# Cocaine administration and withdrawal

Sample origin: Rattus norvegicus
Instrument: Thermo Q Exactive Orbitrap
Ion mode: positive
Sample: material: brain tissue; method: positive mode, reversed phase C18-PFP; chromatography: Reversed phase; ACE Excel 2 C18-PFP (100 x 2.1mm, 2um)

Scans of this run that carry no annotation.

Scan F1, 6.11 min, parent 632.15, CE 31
Tall (50-100%) at m/z 345.25, 347.34, 585.30, 587.22, 598.90, 599.77, 600.62, 601.24, 612.72, 613.50.

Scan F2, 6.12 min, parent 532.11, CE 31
Tall (50-100%) at m/z 499.16, 513.28.
Medium (10-50%) at m/z 469.27, 485.03, 487.25, 500.35, 503.37, 514.23, 515.21, 517.33.

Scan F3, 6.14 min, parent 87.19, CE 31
Tall (50-100%) at m/z 55.14, 69.13.
Short (0-10%) at m/z 57.14.

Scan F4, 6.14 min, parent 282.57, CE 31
Tall (50-100%) at m/z 249.93, 250.99, 265.13.
Medium (10-50%) at m/z 153.07, 223.14, 237.02, 239.10, 247.18, 253.01, 264.27.

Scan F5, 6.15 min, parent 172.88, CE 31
Tall (50-100%) at m/z 141.07.

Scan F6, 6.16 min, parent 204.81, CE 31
Tall (50-100%) at m/z 160.89.
Medium (10-50%) at m/z 170.11, 172.02, 178.99, 186.08, 187.09.
Short (0-10%) at m/z 157.94, 169.36, 173.07, 177.08.

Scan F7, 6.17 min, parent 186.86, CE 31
Tall (50-100%) at m/z 155.02, 169.02.
Medium (10-50%) at m/z 123.04, 143.08, 154.02, 159.11, 168.07, 170.10.
Short (0-10%) at m/z 141.04, 151.19.

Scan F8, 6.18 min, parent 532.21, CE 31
Tall (50-100%) at m/z 273.15, 345.14, 499.17, 513.12.
Medium (10-50%) at m/z 391.13, 471.08, 500.44, 503.17, 514.29, 515.25.

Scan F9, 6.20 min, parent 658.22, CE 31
Tall (50-100%) at m/z 337.31, 641.49.
Medium (10-50%) at m/z 367.32, 595.33, 611.09, 612.61, 623.45, 625.16, 639.50, 640.59.

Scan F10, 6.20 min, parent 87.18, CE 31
Tall (50-100%) at m/z 55.08, 69.07.
Medium (10-50%) at m/z 57.06.

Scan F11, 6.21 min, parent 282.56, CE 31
Tall (50-100%) at m/z 153.12, 250.06, 251.02, 265.16.
Medium (10-50%) at m/z 223.00, 236.97, 238.02, 239.04, 255.08, 264.22.

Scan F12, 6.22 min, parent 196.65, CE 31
Tall (50-100%) at m/z 163.95, 166.94.
Medium (10-50%) at m/z 152.08, 164.96, 178.04, 179.05, 183.02.
Short (0-10%) at m/z 153.04, 154.10, 168.17.

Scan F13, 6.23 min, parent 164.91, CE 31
Tall (50-100%) at m/z 133.11.
Short (0-10%) at m/z 132.03.

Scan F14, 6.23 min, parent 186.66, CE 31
Tall (50-100%) at m/z 143.12, 155.11, 169.01.
Medium (10-50%) at m/z 129.28, 140.24, 141.11, 142.09, 154.02, 159.01, 168.09.

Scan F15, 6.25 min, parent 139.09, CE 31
Tall (50-100%) at m/z 107.06, 121.04.
Medium (10-50%) at m/z 124.99, 139.04.

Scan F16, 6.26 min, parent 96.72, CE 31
Tall (50-100%) at m/z 55.22, 69.21, 79.14.
Short (0-10%) at m/z 67.22.

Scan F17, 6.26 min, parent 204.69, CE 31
Tall (50-100%) at m/z 160.97, 187.06.
Medium (10-50%) at m/z 160.01, 170.11, 171.96, 173.06, 178.89, 186.00.
Short (0-10%) at m/z 159.06, 176.98.

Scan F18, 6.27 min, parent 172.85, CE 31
Tall (50-100%) at m/z 141.07.
Short (0-10%) at m/z 140.09.

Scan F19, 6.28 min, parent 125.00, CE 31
Tall (50-100%) at m/z 107.02.
Medium (10-50%) at m/z 93.04, 125.02.

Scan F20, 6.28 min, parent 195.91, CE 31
Tall (50-100%) at m/z 163.95.

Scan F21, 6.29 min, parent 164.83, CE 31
Tall (50-100%) at m/z 132.98.
Medium (10-50%) at m/z 132.03, 133.97.
Short (0-10%) at m/z 117.99.

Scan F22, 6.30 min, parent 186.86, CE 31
Tall (50-100%) at m/z 153.92, 155.07, 168.21, 169.07.
Medium (10-50%) at m/z 141.01, 141.98, 142.98, 159.13, 170.03, 186.98.

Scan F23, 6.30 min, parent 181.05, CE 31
Tall (50-100%) at m/z 134.10, 149.00.
Medium (10-50%) at m/z 133.18, 135.08.
Short (0-10%) at m/z 162.07, 163.11.

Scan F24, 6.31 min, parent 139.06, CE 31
Tall (50-100%) at m/z 107.07, 121.06.
Medium (10-50%) at m/z 124.98, 139.07.

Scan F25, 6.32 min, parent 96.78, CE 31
Tall (50-100%) at m/z 69.17, 79.06.
Medium (10-50%) at m/z 55.26, 67.13, 68.24, 97.00.
Short (0-10%) at m/z 65.15.

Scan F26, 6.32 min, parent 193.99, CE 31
Tall (50-100%) at m/z 149.06, 161.97.
Medium (10-50%) at m/z 135.11, 146.99, 161.00, 163.00, 165.03, 166.09, 175.17, 177.15.

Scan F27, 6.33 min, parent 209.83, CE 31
Tall (50-100%) at m/z 177.95.
Medium (10-50%) at m/z 139.07, 167.07, 177.15.
Short (0-10%) at m/z 163.01, 164.00, 179.92, 182.07, 191.08, 192.03.

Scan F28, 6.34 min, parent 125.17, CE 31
Tall (50-100%) at m/z 107.03.
Medium (10-50%) at m/z 93.03, 125.01.

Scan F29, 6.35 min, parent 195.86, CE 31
Tall (50-100%) at m/z 164.06.

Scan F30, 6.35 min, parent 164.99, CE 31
Tall (50-100%) at m/z 132.99.
Medium (10-50%) at m/z 132.02, 133.96.
Short (0-10%) at m/z 117.98.

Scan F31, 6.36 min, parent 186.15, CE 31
Tall (50-100%) at m/z 153.88.
Medium (10-50%) at m/z 110.13, 139.14, 157.09, 167.09, 168.06, 169.05, 170.08.
Short (0-10%) at m/z 143.01, 171.94.

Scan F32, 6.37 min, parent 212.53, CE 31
Tall (50-100%) at m/z 179.96, 180.97, 195.05.
Medium (10-50%) at m/z 165.88, 167.14, 194.02, 198.85.
Short (0-10%) at m/z 170.16, 177.03, 184.02.

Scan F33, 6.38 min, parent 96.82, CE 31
Tall (50-100%) at m/z 69.12, 79.14.
Medium (10-50%) at m/z 55.17.
Short (0-10%) at m/z 97.20.

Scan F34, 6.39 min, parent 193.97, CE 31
Tall (50-100%) at m/z 161.93.
Medium (10-50%) at m/z 147.05, 149.00, 161.09, 165.00, 175.03.
Short (0-10%) at m/z 150.03, 166.03, 176.08, 179.86.

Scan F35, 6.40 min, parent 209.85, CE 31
Tall (50-100%) at m/z 178.02.
Medium (10-50%) at m/z 177.25.
Short (0-10%) at m/z 139.08, 163.12, 164.06, 167.11, 179.95, 181.96, 191.07, 192.10.

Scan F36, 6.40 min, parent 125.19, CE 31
Tall (50-100%) at m/z 107.05.
Medium (10-50%) at m/z 93.07, 125.01.

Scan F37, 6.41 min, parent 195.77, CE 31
Tall (50-100%) at m/z 164.09.

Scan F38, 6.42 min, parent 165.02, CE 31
Tall (50-100%) at m/z 132.97.
Medium (10-50%) at m/z 118.07, 132.01, 133.97.

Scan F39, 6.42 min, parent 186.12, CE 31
Tall (50-100%) at m/z 110.09, 153.96, 167.05, 169.05.
Medium (10-50%) at m/z 139.12, 143.02, 153.22, 157.10, 168.06, 170.03.

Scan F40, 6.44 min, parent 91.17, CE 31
Tall (50-100%) at m/z 73.10.
Medium (10-50%) at m/z 59.97, 61.12, 61.83, 63.00, 79.14.

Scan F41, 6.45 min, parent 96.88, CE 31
Tall (50-100%) at m/z 69.16, 79.03.
Medium (10-50%) at m/z 55.16, 67.17, 97.23.
Short (0-10%) at m/z 68.24.

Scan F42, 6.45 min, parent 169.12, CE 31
Tall (50-100%) at m/z 136.91, 141.12, 151.08.
Medium (10-50%) at m/z 123.14, 150.15, 152.11.
Short (0-10%) at m/z 107.12, 125.08, 126.12, 140.09.

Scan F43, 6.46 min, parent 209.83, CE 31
Tall (50-100%) at m/z 177.95.
Short (0-10%) at m/z 139.06, 163.00, 163.97, 167.17.

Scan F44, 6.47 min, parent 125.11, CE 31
Tall (50-100%) at m/z 107.06.
Medium (10-50%) at m/z 93.12, 125.01.

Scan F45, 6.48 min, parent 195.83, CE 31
Tall (50-100%) at m/z 164.04.

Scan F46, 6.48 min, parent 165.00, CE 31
Tall (50-100%) at m/z 133.01.
Medium (10-50%) at m/z 117.99, 132.00, 133.95.

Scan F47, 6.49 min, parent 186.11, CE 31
Tall (50-100%) at m/z 110.08, 167.09, 169.99.
Medium (10-50%) at m/z 139.07, 141.01, 143.09, 154.04, 157.24, 168.09, 169.03.

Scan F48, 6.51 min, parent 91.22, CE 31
Tall (50-100%) at m/z 73.11.
Medium (10-50%) at m/z 58.97, 61.18, 74.13, 79.15, 91.18.
Short (0-10%) at m/z 63.07.

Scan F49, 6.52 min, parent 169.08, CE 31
Tall (50-100%) at m/z 136.97, 141.12, 151.05.
Medium (10-50%) at m/z 123.18, 150.19.
Short (0-10%) at m/z 107.08, 109.11, 140.23, 148.97, 152.10.

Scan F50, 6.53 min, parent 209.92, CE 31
Tall (50-100%) at m/z 177.90.
Short (0-10%) at m/z 139.08, 163.99, 167.16.

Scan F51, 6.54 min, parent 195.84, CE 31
Tall (50-100%) at m/z 164.05.

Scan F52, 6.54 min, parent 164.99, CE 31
Tall (50-100%) at m/z 132.01, 133.01.
Medium (10-50%) at m/z 117.98, 133.97.
Short (0-10%) at m/z 149.93.

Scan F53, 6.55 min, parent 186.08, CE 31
Tall (50-100%) at m/z 110.16, 167.06, 169.08, 170.11.
Medium (10-50%) at m/z 139.14, 143.01, 152.98, 154.01, 157.14, 168.26.

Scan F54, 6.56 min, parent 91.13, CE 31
Tall (50-100%) at m/z 72.55, 73.25.
Medium (10-50%) at m/z 59.14, 62.04, 63.10, 74.25.
Short (0-10%) at m/z 59.85, 78.87.

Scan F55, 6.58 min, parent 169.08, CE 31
Tall (50-100%) at m/z 151.09.
Medium (10-50%) at m/z 123.12, 137.03, 141.18, 150.07.
Short (0-10%) at m/z 107.16, 109.10, 140.11, 149.03, 152.10.

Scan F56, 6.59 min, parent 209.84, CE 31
Tall (50-100%) at m/z 177.93.
Short (0-10%) at m/z 139.14, 163.02, 164.02, 167.07.

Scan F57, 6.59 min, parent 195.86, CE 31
Tall (50-100%) at m/z 163.96.

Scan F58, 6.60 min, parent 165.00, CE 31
Tall (50-100%) at m/z 132.02, 133.00.
Medium (10-50%) at m/z 118.00, 133.98.
Short (0-10%) at m/z 149.93.

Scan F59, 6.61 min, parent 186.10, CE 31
Tall (50-100%) at m/z 110.12, 167.09, 169.06, 170.09.
Medium (10-50%) at m/z 120.07, 139.09, 143.09, 153.95, 157.06, 168.29.

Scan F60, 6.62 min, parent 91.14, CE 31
Tall (50-100%) at m/z 73.13.
Medium (10-50%) at m/z 72.47.
Short (0-10%) at m/z 59.06, 61.01, 63.17.
